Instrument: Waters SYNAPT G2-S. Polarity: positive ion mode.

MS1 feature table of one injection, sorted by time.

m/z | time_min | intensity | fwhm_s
169.072 | 0.14 | 5.6e2 | 17
203.163 | 0.28 | 4.9e2 | 2
220.159 | 0.28 | 5.5e2 | 4
104.041 | 0.31 | 8.8e2 | 11
149.120 | 0.31 | 5.0e2 | 7
170.082 | 0.32 | 5.5e2 | 4
223.045 | 0.34 | 4.9e2 | 7
177.149 | 0.34 | 4.6e2 | 6
269.204 | 0.34 | 4.6e2 | 7
151.099 | 0.35 | 6.0e2 | 4
135.106 | 0.36 | 7.4e2 | 9
127.065 | 0.36 | 4.6e2 | 5
193.142 | 0.38 | 9.3e2 | 1
303.208 | 0.38 | 4.4e2 | 3
195.085 | 0.38 | 6.2e2 | 4
125.050 | 0.38 | 5.4e2 | 3
79.048 | 0.38 | 8.4e2 | 9
139.101 | 0.38 | 7.1e2 | 2
199.165 | 0.38 | 4.8e2 | 1
145.089 | 0.39 | 8.2e2 | 2
237.164 | 0.41 | 5.0e2 | 3
207.015 | 0.41 | 5.7e2 | 4
193.106 | 0.42 | 4.5e2 | 1
119.077 | 0.42 | 7.3e2 | 3
177.076 | 0.43 | 6.5e2 | 3
197.101 | 0.43 | 6.3e2 | 7
149.084 | 0.43 | 5.4e2 | 2
253.158 | 0.43 | 4.7e2 | 2
137.048 | 0.45 | 6.0e2 | 2
147.032 | 0.45 | 5.2e2 | 2
371.065 | 0.45 | 5.2e2 | 3
220.159 | 0.46 | 6.4e2 | 4
267.187 | 0.46 | 6.5e2 | 1
170.083 | 0.46 | 4.8e2 | 2
137.123 | 0.47 | 5.2e2 | 2
104.041 | 0.47 | 1.1e3 | 5
130.019 | 0.48 | 5.4e2 | 1
133.091 | 0.50 | 5.0e2 | 2
163.025 | 0.50 | 5.6e2 | 4
279.070 | 0.51 | 7.0e2 | 3
177.040 | 0.51 | 5.7e2 | 3
446.084 | 0.51 | 5.6e2 | 2
203.162 | 0.51 | 4.7e2 | 1
121.018 | 0.52 | 5.9e2 | 4
121.055 | 0.52 | 5.5e2 | 1
125.049 | 0.52 | 4.6e2 | 4
165.076 | 0.52 | 4.8e2 | 6
371.070 | 0.52 | 4.5e2 | 1
135.106 | 0.53 | 6.3e2 | 4
356.037 | 0.53 | 5.3e2 | 2
340.990 | 0.53 | 4.6e2 | 3
128.054 | 0.53 | 4.5e2 | 2
207.158 | 0.54 | 5.5e2 | 1
159.103 | 0.54 | 5.3e2 | 4
169.072 | 0.54 | 4.5e2 | 2
235.147 | 0.54 | 4.4e2 | 2
107.077 | 0.54 | 6.1e2 | 3
149.048 | 0.54 | 6.6e2 | 2
357.036 | 0.54 | 4.9e2 | 3
220.158 | 0.55 | 6.8e2 | 1
161.118 | 0.55 | 6.1e2 | 1
105.061 | 0.55 | 6.1e2 | 2
181.049 | 0.55 | 5.4e2 | 1
151.063 | 0.55 | 4.7e2 | 3
155.058 | 0.55 | 7.2e2 | 1
136.065 | 0.55 | 6.5e2 | 2
153.078 | 0.56 | 8.4e2 | 1
249.165 | 0.56 | 5.5e2 | 2
203.125 | 0.56 | 5.0e2 | 3
179.092 | 0.56 | 1.1e3 | 10
356.041 | 0.56 | 7.4e2 | 3
138.043 | 0.57 | 5.4e2 | 1
519.096 | 0.57 | 5.6e2 | 1
197.043 | 0.57 | 4.5e2 | 2
221.098 | 0.57 | 4.4e2 | 1
123.107 | 0.58 | 6.0e2 | 2
205.142 | 0.58 | 5.3e2 | 2
167.092 | 0.58 | 5.7e2 | 1
356.036 | 0.58 | 5.0e2 | 1
139.100 | 0.58 | 6.7e2 | 1
446.085 | 0.58 | 5.9e2 | 2
113.051 | 0.58 | 5.2e2 | 2
121.093 | 0.58 | 4.6e2 | 1
77.032 | 0.59 | 5.6e2 | 1
159.105 | 0.59 | 5.2e2 | 2
203.162 | 0.59 | 5.2e2 | 1
149.085 | 0.59 | 4.8e2 | 1
104.041 | 0.59 | 7.3e2 | 3
125.085 | 0.60 | 4.9e2 | 1
111.034 | 0.60 | 5.4e2 | 1
251.142 | 0.60 | 4.7e2 | 1
139.065 | 0.60 | 5.3e2 | 1
149.120 | 0.60 | 4.7e2 | 5
170.082 | 0.61 | 6.6e2 | 1
148.027 | 0.61 | 5.4e2 | 1
249.163 | 0.61 | 5.7e2 | 3
165.077 | 0.61 | 4.9e2 | 1
147.033 | 0.61 | 4.7e2 | 1
209.136 | 0.61 | 5.2e2 | 5
109.093 | 0.62 | 7.2e2 | 1
155.057 | 0.62 | 5.7e2 | 2
173.067 | 0.62 | 5.3e2 | 1
119.076 | 0.62 | 6.1e2 | 4
356.039 | 0.62 | 7.0e2 | 3
173.118 | 0.62 | 4.8e2 | 1
121.019 | 0.62 | 4.6e2 | 3
137.085 | 0.62 | 4.5e2 | 1
165.077 | 0.63 | 6.4e2 | 1
150.015 | 0.63 | 5.8e2 | 1
131.075 | 0.63 | 4.6e2 | 3
279.070 | 0.63 | 6.5e2 | 9
430.050 | 0.63 | 5.5e2 | 2
357.035 | 0.64 | 5.5e2 | 4
170.082 | 0.64 | 5.1e2 | 3
217.089 | 0.66 | 7.2e2 | 5
177.040 | 0.66 | 5.1e2 | 4
340.989 | 0.66 | 4.7e2 | 3
163.061 | 0.67 | 7.0e2 | 4
163.025 | 0.67 | 6.5e2 | 4
177.075 | 0.67 | 5.3e2 | 3
281.027 | 0.67 | 8.5e2 | 4
446.086 | 0.67 | 4.8e2 | 3
165.077 | 0.68 | 4.5e2 | 1
150.015 | 0.68 | 4.5e2 | 1
136.065 | 0.69 | 5.2e2 | 3
431.049 | 0.70 | 5.3e2 | 2
81.063 | 0.70 | 5.0e2 | 6
111.072 | 0.70 | 4.7e2 | 4
371.069 | 0.70 | 5.6e2 | 2
250.096 | 0.71 | 1.1e3 | 5
122.050 | 0.72 | 9.5e2 | 10
123.071 | 0.72 | 5.8e2 | 1
250.097 | 0.73 | 1.1e3 | 4
163.026 | 0.73 | 6.8e2 | 1
95.078 | 0.73 | 6.9e2 | 1
197.100 | 0.73 | 4.5e2 | 1
177.076 | 0.74 | 4.5e2 | 1
221.135 | 0.74 | 5.5e2 | 6
446.081 | 0.74 | 4.9e2 | 2
121.055 | 0.75 | 8.0e2 | 1
79.048 | 0.75 | 6.2e2 | 2
249.163 | 0.75 | 4.6e2 | 3
281.027 | 0.76 | 1.0e3 | 12
121.019 | 0.76 | 5.6e2 | 1
135.106 | 0.77 | 5.1e2 | 1
181.110 | 0.78 | 4.7e2 | 1
220.159 | 0.78 | 6.3e2 | 1
169.072 | 0.78 | 5.3e2 | 3
149.119 | 0.78 | 4.5e2 | 1
503.064 | 0.79 | 6.3e2 | 2
119.076 | 0.81 | 6.8e2 | 3
104.041 | 0.81 | 6.6e2 | 1
79.048 | 0.81 | 5.0e2 | 3
148.027 | 0.81 | 4.7e2 | 1
95.077 | 0.81 | 4.5e2 | 1
356.042 | 0.82 | 5.5e2 | 2
445.086 | 0.82 | 7.2e2 | 2
131.074 | 0.83 | 5.1e2 | 1
139.101 | 0.83 | 4.8e2 | 3
121.018 | 0.84 | 5.0e2 | 1
105.061 | 0.84 | 5.2e2 | 2
371.068 | 0.85 | 4.5e2 | 3
79.048 | 0.88 | 6.9e2 | 3
503.061 | 0.88 | 7.5e2 | 1
163.061 | 0.90 | 9.6e2 | 1
107.076 | 0.90 | 4.6e2 | 2
179.092 | 0.91 | 7.3e2 | 4
163.026 | 0.91 | 6.2e2 | 1
95.077 | 0.91 | 5.3e2 | 1
503.064 | 0.92 | 6.3e2 | 2
149.120 | 0.93 | 5.2e2 | 1
356.041 | 0.93 | 5.3e2 | 1
161.119 | 0.95 | 4.6e2 | 3
163.025 | 0.95 | 6.3e2 | 3
446.080 | 0.95 | 5.1e2 | 1
159.101 | 0.95 | 5.1e2 | 1
104.041 | 0.97 | 5.9e2 | 2
356.041 | 0.98 | 4.6e2 | 3
159.101 | 0.98 | 4.5e2 | 1
133.092 | 0.99 | 4.6e2 | 1
279.071 | 1.00 | 4.8e2 | 5
109.092 | 1.00 | 4.6e2 | 1
119.076 | 1.01 | 4.8e2 | 1
279.069 | 1.02 | 5.1e2 | 1
235.149 | 1.03 | 4.9e2 | 2
445.082 | 1.08 | 7.2e2 | 5
519.093 | 1.08 | 5.1e2 | 2
163.026 | 1.08 | 5.4e2 | 3
503.064 | 1.09 | 7.2e2 | 6
446.082 | 1.09 | 4.5e2 | 3
220.162 | 1.09 | 4.5e2 | 2
122.049 | 1.10 | 5.9e2 | 2
122.051 | 1.11 | 7.6e2 | 2
221.135 | 1.11 | 5.0e2 | 1
179.090 | 1.12 | 5.6e2 | 1
191.127 | 1.14 | 4.5e2 | 1
445.080 | 1.14 | 7.4e2 | 3
105.025 | 1.15 | 5.1e2 | 1
221.135 | 1.17 | 5.3e2 | 3
179.091 | 1.18 | 7.6e2 | 2
122.050 | 1.20 | 6.7e2 | 4
356.039 | 1.20 | 4.6e2 | 1
163.062 | 1.21 | 5.6e2 | 2
519.095 | 1.22 | 5.9e2 | 1
179.091 | 1.23 | 7.4e2 | 1
221.135 | 1.26 | 6.4e2 | 3
371.068 | 1.26 | 4.6e2 | 4
109.093 | 1.29 | 4.8e2 | 2
503.062 | 1.29 | 8.2e2 | 3
235.149 | 1.32 | 4.7e2 | 1
170.082 | 1.34 | 5.3e2 | 2
163.061 | 1.34 | 5.1e2 | 4
235.149 | 1.35 | 5.1e2 | 4
281.026 | 1.37 | 7.1e2 | 4
122.050 | 1.37 | 6.3e2 | 5
445.083 | 1.38 | 4.7e2 | 1
221.137 | 1.38 | 4.8e2 | 1
445.081 | 1.41 | 8.7e2 | 3
119.075 | 1.42 | 4.8e2 | 1
355.039 | 1.43 | 8.4e2 | 5
177.076 | 1.45 | 4.5e2 | 1
429.047 | 1.45 | 7.7e2 | 2
171.135 | 1.47 | 7.7e2 | 3
149.011 | 1.49 | 1.3e3 | 9
163.062 | 1.49 | 5.3e2 | 2
221.136 | 1.51 | 4.8e2 | 2
105.025 | 1.51 | 5.0e2 | 4
159.102 | 1.52 | 4.5e2 | 2
503.064 | 1.52 | 5.0e2 | 7
105.025 | 1.54 | 5.0e2 | 1
250.098 | 1.54 | 1.1e3 | 9
119.076 | 1.54 | 4.8e2 | 2
81.063 | 1.55 | 5.2e2 | 1
163.061 | 1.56 | 5.9e2 | 2
179.048 | 1.57 | 6.0e2 | 1
179.092 | 1.58 | 1.1e3 | 1
170.082 | 1.59 | 5.4e2 | 2
279.068 | 1.63 | 7.1e2 | 2
430.053 | 1.65 | 4.7e2 | 2
119.076 | 1.65 | 5.8e2 | 1
170.082 | 1.65 | 5.3e2 | 5
177.112 | 1.66 | 9.5e2 | 2
355.044 | 1.67 | 5.7e2 | 1
133.054 | 1.67 | 4.9e2 | 1
281.025 | 1.68 | 6.2e2 | 3
281.027 | 1.70 | 7.0e2 | 6
119.076 | 1.70 | 5.6e2 | 4
105.025 | 1.70 | 5.4e2 | 3
503.064 | 1.70 | 5.3e2 | 4
122.051 | 1.71 | 6.7e2 | 3
220.163 | 1.72 | 5.7e2 | 1
170.083 | 1.75 | 5.9e2 | 3
445.081 | 1.75 | 7.6e2 | 6
163.063 | 1.75 | 4.6e2 | 2
122.049 | 1.75 | 5.2e2 | 3
355.045 | 1.77 | 4.6e2 | 1
429.051 | 1.79 | 9.9e2 | 6
179.092 | 1.79 | 7.7e2 | 4
171.135 | 1.79 | 6.4e2 | 5
503.063 | 1.83 | 7.5e2 | 1
122.050 | 1.83 | 6.3e2 | 1
430.053 | 1.84 | 4.7e2 | 2
163.062 | 1.86 | 5.3e2 | 1
281.028 | 1.87 | 6.0e2 | 3
250.098 | 1.88 | 1.0e3 | 8
446.081 | 1.88 | 5.3e2 | 2
149.011 | 1.91 | 9.6e2 | 2
161.083 | 1.92 | 1.1e3 | 4
174.113 | 1.92 | 4.5e2 | 1
355.044 | 1.94 | 4.5e2 | 2
429.051 | 1.94 | 1.1e3 | 2
171.135 | 1.94 | 8.5e2 | 2
122.050 | 1.95 | 6.1e2 | 5
445.082 | 1.96 | 6.7e2 | 6
445.082 | 2.12 | 9.5e2 | 6
177.113 | 2.12 | 1.1e3 | 5
430.051 | 2.12 | 5.6e2 | 1
279.072 | 2.12 | 5.1e2 | 2
519.093 | 2.12 | 5.1e2 | 2
356.039 | 2.12 | 5.3e2 | 2
163.062 | 2.13 | 4.7e2 | 1
279.068 | 2.13 | 5.2e2 | 1
122.050 | 2.14 | 8.4e2 | 4
170.083 | 2.14 | 4.9e2 | 2
105.061 | 2.15 | 4.5e2 | 2
149.011 | 2.15 | 1.3e3 | 2
171.135 | 2.17 | 7.4e2 | 2
279.069 | 2.18 | 4.7e2 | 1
429.050 | 2.19 | 1.4e3 | 2
446.079 | 2.19 | 5.2e2 | 1
179.092 | 2.19 | 1.0e3 | 4
356.040 | 2.20 | 4.6e2 | 1
430.053 | 2.22 | 5.5e2 | 3
503.064 | 2.23 | 5.2e2 | 3
446.084 | 2.24 | 5.4e2 | 2
430.051 | 2.24 | 4.8e2 | 7
163.063 | 2.25 | 4.8e2 | 1
170.082 | 2.25 | 6.0e2 | 5
503.060 | 2.25 | 5.1e2 | 1
161.083 | 2.27 | 1.2e3 | 7
503.068 | 2.27 | 5.2e2 | 1
503.062 | 2.28 | 4.6e2 | 6
281.027 | 2.28 | 7.0e2 | 2
340.988 | 2.29 | 4.8e2 | 3
123.107 | 2.29 | 4.5e2 | 2
171.135 | 2.30 | 6.0e2 | 4
163.062 | 2.32 | 5.1e2 | 3
179.092 | 2.34 | 8.8e2 | 11
250.098 | 2.36 | 1.5e3 | 2
219.156 | 2.36 | 8.4e2 | 7
430.053 | 2.37 | 5.1e2 | 1
355.040 | 2.37 | 7.1e2 | 3
446.083 | 2.38 | 5.3e2 | 1
429.052 | 2.39 | 1.2e3 | 5
445.082 | 2.39 | 1.1e3 | 12
503.066 | 2.39 | 5.8e2 | 3
430.052 | 2.41 | 5.7e2 | 2
199.164 | 2.41 | 6.2e2 | 1
105.025 | 2.42 | 5.7e2 | 2
279.070 | 2.42 | 7.2e2 | 1
503.063 | 2.44 | 4.5e2 | 1
179.089 | 2.45 | 5.1e2 | 2
171.135 | 2.45 | 7.1e2 | 1
122.051 | 2.45 | 5.3e2 | 2
161.083 | 2.47 | 9.8e2 | 5
279.070 | 2.47 | 5.4e2 | 1
119.076 | 2.48 | 4.8e2 | 1
170.083 | 2.48 | 6.4e2 | 2
504.104 | 2.53 | 4.8e2 | 1
122.060 | 2.54 | 7.3e2 | 1
220.180 | 2.55 | 4.8e2 | 1
177.127 | 2.56 | 1.1e3 | 3
445.117 | 2.56 | 9.3e2 | 3
430.086 | 2.57 | 6.4e2 | 2
503.108 | 2.57 | 6.0e2 | 3
163.076 | 2.59 | 7.8e2 | 1
170.094 | 2.60 | 5.1e2 | 2
445.116 | 2.60 | 7.0e2 | 2
250.117 | 2.61 | 1.1e3 | 13
170.096 | 2.61 | 5.2e2 | 7
161.095 | 2.61 | 1.0e3 | 1
105.033 | 2.62 | 4.6e2 | 2
279.092 | 2.63 | 4.8e2 | 2
445.121 | 2.64 | 5.4e2 | 2
355.069 | 2.65 | 6.7e2 | 2
430.089 | 2.66 | 4.9e2 | 1
163.076 | 2.67 | 5.3e2 | 2
429.086 | 2.67 | 9.8e2 | 3
503.103 | 2.69 | 5.9e2 | 7
179.106 | 2.69 | 9.1e2 | 4
219.173 | 2.70 | 8.5e2 | 5
122.060 | 2.74 | 4.8e2 | 2
171.148 | 2.79 | 6.9e2 | 1
503.100 | 2.79 | 6.2e2 | 2
281.050 | 2.80 | 7.4e2 | 3
170.095 | 2.80 | 4.8e2 | 3
105.034 | 2.84 | 4.5e2 | 1
355.068 | 2.85 | 5.4e2 | 6
445.117 | 2.88 | 6.0e2 | 2
170.095 | 2.88 | 6.1e2 | 1
250.118 | 2.89 | 1.4e3 | 2
219.173 | 2.90 | 8.2e2 | 4
105.033 | 2.90 | 5.1e2 | 4
503.105 | 2.91 | 7.8e2 | 4
170.096 | 2.92 | 5.1e2 | 4
519.134 | 2.94 | 5.2e2 | 3
279.092 | 2.95 | 6.2e2 | 4
171.149 | 2.96 | 7.0e2 | 4
445.118 | 2.98 | 5.5e2 | 3
122.060 | 2.98 | 6.0e2 | 1
149.023 | 2.99 | 1.4e3 | 2
170.095 | 3.00 | 7.0e2 | 1
355.067 | 3.01 | 7.2e2 | 2
281.049 | 3.01 | 6.1e2 | 2
279.093 | 3.02 | 5.7e2 | 2
119.085 | 3.07 | 5.0e2 | 2
170.096 | 3.09 | 6.0e2 | 2
235.167 | 3.12 | 5.0e2 | 2
281.050 | 3.16 | 5.9e2 | 1
445.116 | 3.16 | 4.7e2 | 4
163.075 | 3.19 | 5.1e2 | 1
355.066 | 3.20 | 4.8e2 | 6
279.093 | 3.21 | 5.0e2 | 3
281.048 | 3.23 | 6.5e2 | 1
171.150 | 3.24 | 6.8e2 | 5
179.106 | 3.25 | 7.0e2 | 2
445.117 | 3.31 | 4.8e2 | 1
170.095 | 3.32 | 5.5e2 | 1
429.085 | 3.33 | 5.5e2 | 3
281.050 | 3.38 | 6.4e2 | 2
105.034 | 3.39 | 5.2e2 | 2
179.106 | 3.39 | 8.1e2 | 1
170.095 | 3.40 | 5.4e2 | 1
279.091 | 3.41 | 5.3e2 | 1
279.093 | 3.45 | 7.0e2 | 1
251.123 | 3.45 | 5.2e2 | 1
503.100 | 3.45 | 6.0e2 | 1
163.074 | 3.46 | 4.5e2 | 2
279.092 | 3.48 | 6.6e2 | 2
149.023 | 3.49 | 9.4e2 | 3
